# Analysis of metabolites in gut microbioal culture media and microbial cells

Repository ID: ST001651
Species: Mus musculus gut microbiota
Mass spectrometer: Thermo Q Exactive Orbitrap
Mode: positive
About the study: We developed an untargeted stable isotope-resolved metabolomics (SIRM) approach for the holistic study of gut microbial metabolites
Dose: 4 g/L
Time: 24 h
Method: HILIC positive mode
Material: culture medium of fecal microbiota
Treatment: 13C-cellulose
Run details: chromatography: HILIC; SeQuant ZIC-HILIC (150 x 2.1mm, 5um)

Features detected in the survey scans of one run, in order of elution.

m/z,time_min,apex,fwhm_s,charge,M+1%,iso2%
478.1927,7.50,4.7e5,9,-,-,-
589.2814,7.52,2.6e6,16,-,-,-
318.1289,7.52,1.7e6,26,-,-,-
213.1229,7.52,1.6e6,19,-,-,-
721.3674,7.52,7.4e5,10,-,-,-
182.1008,7.52,6.4e5,20,-,-,-
109.0651,7.52,5.3e5,20,-,-,-
182.0877,7.55,1.6e6,10,-,-,-
134.0600,7.55,1.3e6,10,-,-,-
168.0145,7.55,1.0e6,17,-,-,-
250.1010,7.55,9.9e5,13,-,-,-
264.1185,7.55,5.6e5,16,-,-,-
247.1285,7.57,3.4e6,29,-,-,-
74.0971,7.57,3.3e6,13,-,-,-
248.0947,7.57,2.6e6,16,1,16,57
385.2185,7.57,2.0e6,13,-,-,-
357.2124,7.57,1.7e6,24,1,25,-
387.1865,7.57,1.7e6,30,1,26,-
526.2607,7.57,1.6e6,20,1,32,-
300.1659,7.57,1.3e6,17,-,-,-
232.1651,7.57,1.0e6,23,-,-,-
95.0496,7.57,6.2e5,19,-,-,-
343.2332,7.60,3.3e6,64,1,22,-
189.0690,7.60,3.1e6,20,-,-,-
280.1385,7.60,2.8e6,30,1,12,-
170.0558,7.60,2.1e6,31,-,-,-
249.1368,7.60,2.1e6,21,-,-,-
263.6341,7.60,1.8e6,17,2,30,-
183.0777,7.60,1.8e6,17,-,-,-
164.0916,7.60,1.7e6,34,-,-,-
107.0494,7.60,1.5e6,27,-,-,-
720.3657,7.60,1.3e6,14,-,-,-
223.1074,7.60,1.2e6,17,-,-,-
365.2791,7.60,8.5e5,21,-,-,-
291.6652,7.60,8.4e5,14,-,-,-
64.7021,7.60,7.8e5,11,-,-,-
545.2344,7.60,6.9e5,13,-,-,-
590.2847,7.60,6.9e5,16,-,-,-
494.3072,7.60,6.8e5,19,-,-,-
195.0479,7.60,6.8e5,26,-,-,-
